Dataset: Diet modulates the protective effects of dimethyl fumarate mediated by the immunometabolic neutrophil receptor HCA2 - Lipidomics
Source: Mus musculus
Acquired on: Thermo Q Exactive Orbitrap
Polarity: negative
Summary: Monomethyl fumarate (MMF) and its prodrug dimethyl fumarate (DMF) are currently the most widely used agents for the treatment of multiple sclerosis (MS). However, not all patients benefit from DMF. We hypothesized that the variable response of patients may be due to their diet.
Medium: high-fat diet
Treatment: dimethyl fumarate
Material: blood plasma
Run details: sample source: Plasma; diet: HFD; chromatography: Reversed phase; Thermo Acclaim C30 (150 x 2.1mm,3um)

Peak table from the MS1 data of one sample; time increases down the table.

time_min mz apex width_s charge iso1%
2.80 571.288 7.2e5 9 - -
2.83 552.330 8.2e5 15 1 33
2.83 405.188 1.4e5 10 - -
2.86 1127.647 5.9e5 7 - -
2.86 492.309 3.5e5 10 - -
2.86 557.288 1.3e5 7 - -
2.89 1086.681 8.2e5 9 - -
2.89 305.248 5.0e5 11 - -
2.89 1245.652 3.5e5 9 - -
2.89 1581.005 3.0e5 9 - -
2.89 1554.992 2.9e5 9 - -
2.89 1740.977 2.9e5 15 - -
2.89 330.251 2.0e5 9 - -
2.89 481.351 1.4e5 12 - -
2.94 1177.663 6.4e5 9 - -
2.94 1605.007 5.8e5 9 1 104
2.94 676.304 4.7e5 13 - -
2.94 682.332 3.6e5 11 - -
2.94 658.372 3.6e5 9 - -
2.94 658.333 2.2e5 11 - -
2.94 1159.691 2.1e5 9 - -
2.94 624.291 2.1e5 9 - -
2.94 744.293 1.6e5 9 - -
3.13 975.637 8.6e5 11 - -
3.13 516.331 8.3e5 9 - -
3.13 481.256 6.5e5 17 - -
3.16 1111.686 7.6e5 22 - -
3.23 1105.703 4.6e5 13 - -
3.23 980.670 4.6e5 10 - -
3.28 556.317 5.0e5 13 - -
3.28 1197.653 4.5e5 12 - -
3.28 617.416 3.8e5 10 - -
3.32 1224.669 5.1e5 8 - -
3.37 702.320 5.0e5 14 - -
3.37 484.331 4.9e5 9 - -
3.37 553.325 1.8e5 11 - -
3.42 546.280 2.9e5 11 - -
3.46 524.335 7.4e5 17 1 28
3.46 464.314 5.6e5 11 1 24
3.46 1882.144 3.8e5 14 1 76
3.46 1926.168 3.5e5 14 1 100
3.46 1970.195 2.6e5 14 1 118
3.46 660.349 1.7e5 8 - -
3.46 307.264 1.6e5 11 - -
3.46 496.304 1.4e5 11 - -
3.46 1929.179 9.5e4 14 - -
3.46 652.344 7.7e4 14 - -
3.51 653.405 5.7e5 11 1 51
3.51 1794.094 3.7e5 17 1 86
3.51 1838.120 3.5e5 17 1 97
3.51 701.427 1.9e5 11 - -
3.51 691.398 1.5e5 11 - -
3.51 676.162 5.6e4 20 - -
3.56 1750.070 3.3e5 17 1 110
3.56 410.270 1.1e5 8 - -
3.56 347.295 7.5e4 17 - -
3.56 582.356 7.1e4 11 - -
3.56 562.315 6.0e4 11 - -
3.56 1665.027 5.0e4 11 - -
3.60 1706.043 3.4e5 20 1 89
3.60 1662.018 2.7e5 20 1 98
3.60 504.309 2.5e5 23 1 28
3.60 1617.992 2.4e5 17 1 71
3.60 690.321 2.1e5 14 - -
3.60 594.339 1.3e5 11 - -
3.60 758.309 1.1e5 14 - -
3.60 598.373 9.4e4 14 - -
3.60 662.327 8.4e4 11 - -
3.60 463.291 7.8e4 17 - -
3.60 544.318 6.8e4 11 - -
3.60 377.246 5.5e4 11 - -
3.60 826.296 5.4e4 17 - -
3.60 344.004 4.1e4 30 - -
3.60 734.347 4.0e4 11 - -
3.65 436.283 6.8e5 14 1 26
3.65 622.334 3.4e5 14 1 31
3.65 413.306 1.9e5 11 - -
3.65 1573.964 1.8e5 14 1 78
3.65 269.248 1.8e5 17 - -
3.65 1529.939 1.3e5 17 1 91
3.65 1485.913 1.0e5 14 1 73
3.65 344.997 9.6e4 30 - -
3.65 568.177 8.4e4 18 - -
3.65 1289.387 8.0e4 11 - -
3.65 1123.509 6.4e4 11 - -
3.65 672.121 5.9e4 14 - -
3.65 740.108 5.3e4 14 - -
3.65 632.172 4.7e4 11 - -
3.65 600.167 4.4e4 11 1 56
3.65 1245.325 4.4e4 14 - -
3.65 490.330 4.1e4 11 - -
3.65 380.257 3.6e4 14 - -
3.70 602.162 7.0e5 18 1 42
3.70 1229.331 4.6e5 16 1 80
3.70 682.149 3.4e5 16 1 34
3.70 750.137 2.0e5 16 1 49
3.70 674.220 1.9e5 18 1 42
3.70 674.184 1.7e5 16 1 37
3.70 658.173 1.3e5 25 1 42
3.70 540.162 7.8e4 18 1 42
3.70 600.389 7.6e4 17 - -
3.70 624.144 6.6e4 14 - -
3.70 636.145 6.5e4 11 - -
3.70 1227.335 6.3e4 16 1 65
3.70 463.343 6.3e4 25 - -
3.70 692.132 5.8e4 11 - -
3.70 732.132 5.2e4 11 - -
3.70 886.113 4.0e4 11 - -
3.75 580.362 3.8e5 15 1 32
3.75 667.308 2.8e5 11 - -
3.75 462.299 2.6e5 11 - -
3.75 520.341 2.5e5 15 1 31
3.75 315.041 1.7e5 33 - -
3.75 466.294 1.4e5 11 - -
3.75 391.285 9.8e4 27 - -
3.75 818.125 9.6e4 14 1 50
3.75 650.139 5.4e4 11 - -
3.75 526.182 3.7e4 14 - -
3.79 485.069 2.9e5 10 - -
3.79 557.108 2.6e5 12 - -
3.79 489.278 2.0e5 9 - -
3.79 390.268 1.8e5 9 - -
3.79 680.056 1.5e5 9 - -
3.79 313.238 1.3e5 12 - -
3.79 271.227 8.9e4 15 - -
3.79 585.159 5.2e4 18 - -
3.79 269.087 4.0e4 30 - -
3.83 419.317 2.6e5 25 1 21
3.83 1138.528 2.3e5 11 - -
3.83 489.358 1.3e5 11 1 49
3.83 339.200 1.2e5 59 - -
3.83 533.332 1.1e5 9 - -
3.83 1205.514 1.1e5 8 1 74
3.83 697.356 1.0e5 9 - -
3.83 533.384 1.0e5 19 1 37
3.83 868.364 8.9e4 8 - -
3.83 491.374 8.1e4 14 - -
3.83 489.306 7.7e4 16 - -
3.83 1273.502 7.3e4 8 - -
3.83 1447.631 6.2e4 8 - -
3.83 618.377 6.1e4 15 - -
3.83 558.356 6.1e4 15 - -
3.83 467.316 5.3e4 9 - -
3.83 461.326 3.8e4 23 - -
3.86 1295.686 8.6e5 14 - -
3.86 393.300 3.2e5 9 1 26
3.86 1297.691 2.5e5 22 - -
3.86 1431.661 2.2e5 8 1 65
3.86 626.321 2.2e5 9 1 46
3.86 773.328 2.1e5 8 - -
3.86 1339.713 2.1e5 8 1 45
3.86 373.310 2.1e5 8 - -
3.86 680.376 2.0e5 24 1 34
3.86 748.363 1.9e5 8 - -
3.86 1272.729 1.7e5 9 - -
3.86 694.429 1.5e5 11 - -
3.86 1311.657 1.5e5 8 - -
3.86 720.311 1.4e5 8 - -
3.86 1219.671 1.2e5 8 - -
3.86 788.298 1.2e5 8 - -
3.86 417.301 1.1e5 8 - -
3.86 1797.092 1.0e5 11 - -
3.86 297.243 9.7e4 24 - -
3.86 841.315 9.3e4 8 - -
3.86 1353.643 9.1e4 8 - -
3.86 634.409 8.9e4 11 - -
3.86 889.342 8.8e4 8 - -
3.86 1131.683 7.9e4 16 - -
3.86 1025.317 7.6e4 8 - -
3.86 1408.702 7.5e4 8 - -
3.86 834.294 6.8e4 8 - -
3.86 295.264 6.1e4 12 - -
3.86 605.442 5.8e4 11 - -
3.86 439.342 5.6e4 11 - -
3.86 653.339 5.5e4 8 - -
3.90 1363.674 4.1e5 24 1 53
3.90 327.233 2.6e5 7 - -
3.90 535.400 2.1e5 12 - -
3.90 1217.672 2.1e5 24 - -
3.90 816.351 1.2e5 8 - -
3.90 1475.689 9.4e4 8 - -
3.90 1199.669 7.0e4 19 - -
3.90 590.450 6.2e4 11 - -
3.90 415.283 5.7e4 14 - -
3.90 362.166 4.7e4 14 - -
3.92 1888.039 2.9e5 20 - -
3.92 644.394 1.8e5 7 - -
3.92 1285.659 1.7e5 7 - -
3.95 1820.051 5.4e5 20 1 56
3.95 2342.402 4.6e5 14 1 112
3.95 1605.055 3.9e5 17 1 102
3.95 1150.686 2.8e5 22 - -
3.95 353.248 2.5e5 13 - -
3.95 2198.397 2.4e5 11 - -
3.97 1081.696 7.5e5 13 1 58
3.97 508.308 7.3e5 10 - -
3.97 2797.763 6.8e5 10 1 128
3.97 1105.741 5.7e5 10 1 55
3.97 1137.526 3.8e5 21 - -
3.97 2866.746 3.6e5 10 - -
